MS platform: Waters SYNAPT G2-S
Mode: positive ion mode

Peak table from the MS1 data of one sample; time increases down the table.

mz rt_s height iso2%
529.320 729 1.5e3 -
522.342 729 1.5e3 -
534.646 729 1.5e3 -
526.018 729 1.1e3 -
901.723 729 1.0e3 -
858.755 729 8.3e2 -
761.569 729 7.9e2 -
512.993 730 2.8e3 -
507.667 730 1.7e3 -
869.752 730 1.4e3 -
816.657 730 8.3e2 -
514.646 731 2.2e3 -
506.015 731 1.8e3 -
498.318 732 2.3e3 -
499.970 732 2.1e3 -
717.007 732 2.0e3 -
492.993 732 1.8e3 -
505.295 732 1.8e3 -
491.339 732 1.3e3 -
727.470 732 1.3e3 -
824.764 732 1.0e3 -
451.155 732 9.5e2 -
705.459 733 1.8e3 -
697.975 733 1.6e3 -
485.630 733 1.3e3 -
478.317 733 1.3e3 -
887.713 733 9.2e2 -
694.993 734 2.5e3 -
683.446 735 2.5e3 -
675.459 735 2.2e3 -
222.134 735 9.6e2 -
141.114 735 8.0e2 -
661.432 736 3.0e3 -
639.419 738 2.9e3 -
631.432 738 2.9e3 -
617.406 739 2.8e3 -
609.419 739 2.6e3 -
919.715 739 1.2e3 -
801.633 739 9.5e2 -
887.738 740 9.5e2 -
587.405 742 2.1e3 -
1189.778 742 2.1e3 -
595.392 742 2.1e3 -
562.914 743 2.7e3 -
1145.750 743 2.0e3 -
573.381 743 1.6e3 -
127.148 744 1.9e3 -
346.131 744 1.3e3 -
425.323 744 1.0e3 -
554.370 745 3.0e3 -
275.163 745 2.3e3 -
540.901 745 1.7e3 -
1101.726 745 1.5e3 -
548.331 746 1.9e3 -
677.944 746 9.9e2 -
393.210 746 7.9e2 -
540.345 747 3.0e3 -
537.867 747 2.5e3 -
527.401 747 1.7e3 -
532.356 747 1.5e3 -
1057.699 747 1.1e3 -
907.725 747 7.2e2 -
166.110 748 1.1e3 -
168.113 748 9.6e2 -
136.075 748 9.0e2 -
139.050 748 7.7e2 -
191.110 749 7.7e2 -
205.109 749 7.7e2 -
183.124 749 7.1e2 -
194.104 751 8.5e2 -
100.510 751 8.1e2 -
858.755 752 8.1e2 -
844.740 753 8.5e2 -
236.168 753 7.7e2 -
479.187 754 7.7e2 -
169.984 754 7.1e2 -
401.152 755 2.7e3 -
817.715 755 6.9e2 -
816.645 756 1.1e3 -
911.712 756 1.0e3 -
927.759 756 9.3e2 -
177.077 756 8.6e2 -
862.783 756 7.2e2 -
644.382 756 7.1e2 -
813.696 757 1.1e3 -
816.655 757 1.1e3 -
199.180 757 8.6e2 -
296.294 757 7.1e2 -
277.104 757 6.9e2 -
606.551 757 6.3e2 -
867.685 758 7.9e2 -
209.103 758 7.1e2 -
414.269 758 6.7e2 -
893.751 758 6.6e2 -
212.092 758 6.2e2 -
553.509 760 8.3e2 -
666.344 760 6.2e2 -
901.747 761 1.2e3 -
733.537 761 8.4e2 -
908.718 761 7.7e2 -
927.772 761 7.4e2 -
917.697 761 6.4e2 -
154.097 762 1.5e3 -
910.787 762 6.8e2 -
226.108 762 6.2e2 -
123.092 763 2.1e3 -
152.101 763 1.5e3 -
521.456 763 8.7e2 -
666.394 763 8.0e2 -
810.752 763 7.1e2 -
939.750 763 6.6e2 -
241.203 763 5.9e2 -
537.394 764 7.5e2 -
561.487 764 6.7e2 -
789.633 765 1.0e3 -
243.884 765 8.8e2 -
145.981 765 6.6e2 -
611.903 765 6.2e2 -
937.728 766 9.3e2 -
677.942 766 7.6e2 -
827.645 766 7.6e2 -
495.440 766 7.1e2 -
370.354 766 6.9e2 -
861.713 766 6.7e2 -
592.863 766 6.3e2 -
847.699 767 1.5e3 -
108.056 767 9.7e2 -
177.097 767 8.6e2 -
148.075 767 6.4e2 -
113.107 768 6.5e2 -
417.125 769 2.4e3 -
457.320 769 2.0e3 -
391.092 769 7.4e2 -
402.155 769 7.0e2 -
284.161 769 6.8e2 -
875.787 769 6.8e2 -
191.113 771 8.5e2 -
589.518 771 8.2e2 -
937.715 771 7.8e2 -
475.325 772 8.0e2 -
901.765 772 7.8e2 -
390.098 772 6.9e2 -
399.358 772 6.5e2 -
172.093 772 6.4e2 -
205.121 773 1.6e3 -
629.400 773 6.5e2 -
685.435 774 1.4e3 -
655.929 774 9.5e2 -
827.653 774 8.6e2 -
688.408 774 6.7e2 -
109.515 774 6.3e2 -
230.248 775 9.1e2 -
738.964 775 8.1e2 -
123.076 775 7.1e2 -
234.135 775 6.5e2 -
663.453 776 2.3e3 -
701.409 776 1.8e3 -
607.388 776 1.0e3 -
674.337 776 5.8e2 -
158.096 777 1.7e3 -
681.414 777 9.9e2 -
825.693 777 7.7e2 -
939.750 777 7.2e2 -
207.137 777 6.3e2 -
789.614 777 5.7e2 -
913.728 778 7.9e2 -
375.215 778 7.6e2 -
912.746 778 7.4e2 -
132.056 778 7.0e2 -
903.818 778 6.6e2 -
246.147 779 7.0e2 -
911.727 780 1.2e3 -
803.650 780 1.0e3 -
1169.266 780 1.0e3 -
219.174 780 9.1e2 -
179.111 780 8.4e2 -
801.633 780 8.0e2 -
171.099 780 8.0e2 -
139.050 780 8.0e2 -
311.256 780 7.4e2 -
171.149 781 2.2e3 -
221.151 781 1.8e3 -
241.203 781 6.4e2 -
120.965 781 5.8e2 -
664.438 782 1.1e3 -
174.102 782 8.6e2 -
149.107 782 6.9e2 -
137.964 782 6.9e2 -
913.718 783 6.7e2 -
475.324 783 6.4e2 -
801.639 784 1.2e3 -
910.732 784 9.2e2 -
927.765 784 8.8e2 -
939.737 784 8.2e2 -
177.126 784 7.6e2 -
156.113 784 7.4e2 -
228.232 784 7.0e2 -
561.486 784 6.8e2 -
249.156 784 6.7e2 -
912.720 784 5.8e2 -
143.959 786 9.0e2 -
145.981 786 6.9e2 -
281.051 786 6.9e2 -
910.785 786 6.5e2 -
787.672 786 6.3e2 -
868.742 787 1.3e3 -
876.798 787 1.0e3 -
139.087 787 7.8e2 -
738.963 787 6.6e2 -
917.700 788 8.0e2 -
296.294 788 7.4e2 -
311.256 788 6.4e2 -
123.964 788 6.4e2 -
187.125 788 5.9e2 -
801.652 789 8.8e2 -
901.801 789 7.9e2 -
678.443 789 7.7e2 -
338.341 789 6.4e2 -
927.749 790 7.8e2 -
375.213 790 7.2e2 -
787.619 790 7.0e2 -
207.137 790 6.5e2 -
305.156 791 1.2e3 -
391.093 791 6.7e2 -
111.078 792 1.7e3 -
383.330 792 9.1e2 -
911.709 792 8.7e2 -
573.905 792 7.8e2 -
228.231 792 6.1e2 -
938.733 792 5.6e2 -
284.161 793 7.9e2 -
670.949 793 7.8e2 -
282.145 793 7.7e2 -
681.994 793 7.3e2 -
189.113 795 2.9e3 -
201.112 795 1.1e3 -
139.123 795 1.1e3 -
135.078 795 1.1e3 -
141.114 795 8.9e2 -
183.160 795 7.2e2 -
191.129 796 2.8e3 -
196.155 796 1.5e3 -
232.155 796 1.3e3 -
193.108 796 1.2e3 -
260.161 796 1.1e3 -
180.150 796 7.9e2 -
113.107 796 7.2e2 -
912.730 796 6.5e2 -
217.143 796 6.4e2 -
370.354 796 6.3e2 -
611.904 796 6.1e2 -
125.107 797 1.9e3 -
277.104 797 7.7e2 -
125.083 798 1.9e3 -
162.079 798 1.5e3 -
150.086 798 1.4e3 -
123.067 798 1.3e3 -
186.077 798 9.2e2 -
887.706 798 6.9e2 -
204.088 798 6.6e2 -
335.124 798 6.4e2 -
271.165 798 6.3e2 -
736.486 798 6.1e2 -
725.438 798 5.6e2 -
218.139 799 2.5e3 -
261.182 799 8.2e2 -
207.125 799 8.2e2 -
213.088 799 8.2e2 -
125.091 799 8.1e2 -
205.109 799 8.0e2 -
149.107 799 6.5e2 -
593.439 799 6.4e2 -
215.104 800 2.9e3 -
219.135 800 2.9e3 -
166.097 800 1.5e3 -
137.107 800 1.5e3 -
256.130 800 1.4e3 -
365.136 801 9.6e2 -
152.082 802 1.6e3 -
154.116 802 1.3e3 -
273.166 802 9.1e2 -
150.078 802 9.0e2 -
447.347 802 5.9e2 -
241.203 802 5.9e2 -
121.076 804 1.4e3 -
132.056 804 8.3e2 -
810.752 804 6.6e2 -
214.108 805 1.8e3 -
926.748 805 1.3e3 -
228.123 805 1.2e3 -
257.150 805 1.1e3 -
166.117 805 1.0e3 -
658.908 805 1.0e3 -
1168.262 805 8.6e2 -
913.761 805 8.4e2 -
912.751 805 7.4e2 -
644.331 805 6.7e2 -
160.087 806 1.3e3 -
801.628 806 8.2e2 -
232.120 806 8.2e2 -
139.050 806 8.0e2 -
253.118 806 7.8e2 -
194.103 806 6.7e2 -
223.167 806 6.0e2 -
273.181 806 5.4e2 -
220.155 807 2.1e3 -
193.126 807 9.3e2 -
274.176 807 9.2e2 -
254.115 807 8.7e2 -
688.407 807 7.7e2 -
286.176 807 7.6e2 -
173.081 808 2.3e3 -
174.078 808 2.0e3 -
203.105 808 1.7e3 -
259.166 808 1.0e3 -
244.155 808 6.9e2 -
309.155 808 6.7e2 -
288.193 808 6.1e2 -
262.177 808 6.1e2 -
237.182 808 5.7e2 -
135.067 809 2.6e3 -
147.067 809 2.4e3 -
164.095 809 2.1e3 -
181.108 809 1.9e3 -
272.161 809 1.1e3 -
191.093 809 1.0e3 -
177.096 809 9.1e2 -
212.092 809 8.3e2 -
192.088 809 7.5e2 -
299.172 809 7.1e2 -
861.714 809 6.6e2 -
201.090 809 6.2e2 -
216.124 810 2.8e3 -
159.066 810 1.5e3 -
241.119 810 1.5e3 -
258.146 810 1.4e3 -
268.130 810 1.0e3 -
247.130 810 8.6e2 -
245.151 811 1.7e3 -
146.071 811 1.5e3 -
234.171 811 1.1e3 -
222.135 811 9.5e2 -
231.099 811 6.9e2 -
295.141 811 6.6e2 -
189.089 811 6.2e2 -
606.552 811 6.0e2 -
229.120 812 2.9e3 -
227.104 812 1.5e3 -
247.166 812 1.5e3 -
255.134 812 1.2e3 -
887.746 812 8.2e2 -
133.076 812 8.1e2 -
119.061 812 7.8e2 -
121.063 812 6.8e2 -
100.510 812 6.3e2 -
174.089 814 2.5e3 -
243.134 814 2.1e3 -
166.134 814 1.7e3 -
245.115 814 1.3e3 -
164.102 814 1.2e3 -
176.104 814 9.6e2 -
156.113 814 7.6e2 -
147.092 814 6.8e2 -
913.719 814 6.7e2 -
199.097 814 6.7e2 -
179.093 815 1.9e3 -
200.093 815 1.7e3 -
813.695 815 8.2e2 -
246.146 815 7.9e2 -
148.074 815 7.5e2 -
140.082 816 2.3e3 -
187.097 816 1.8e3 -
887.717 816 7.4e2 -
234.135 816 7.2e2 -
736.486 816 6.6e2 -
158.071 816 6.2e2 -
230.124 816 6.0e2 -
138.066 817 1.3e3 -
242.115 817 1.1e3 -
297.156 817 8.5e2 -
194.103 817 7.1e2 -
912.741 817 6.3e2 -
475.324 817 6.3e2 -
231.135 818 3.0e3 -
109.076 818 2.6e3 -
206.104 818 1.5e3 -
270.146 818 1.2e3 -
249.156 818 6.9e2 -
593.439 818 6.1e2 -
217.144 818 6.1e2 -
281.051 818 5.6e2 -
155.154 819 1.1e3 -
226.108 819 8.0e2 -
803.636 819 7.7e2 -
660.307 819 7.6e2 -
185.082 819 7.1e2 -
120.055 820 1.6e3 -
209.103 820 9.1e2 -
126.066 820 7.5e2 -
656.432 820 6.4e2 -
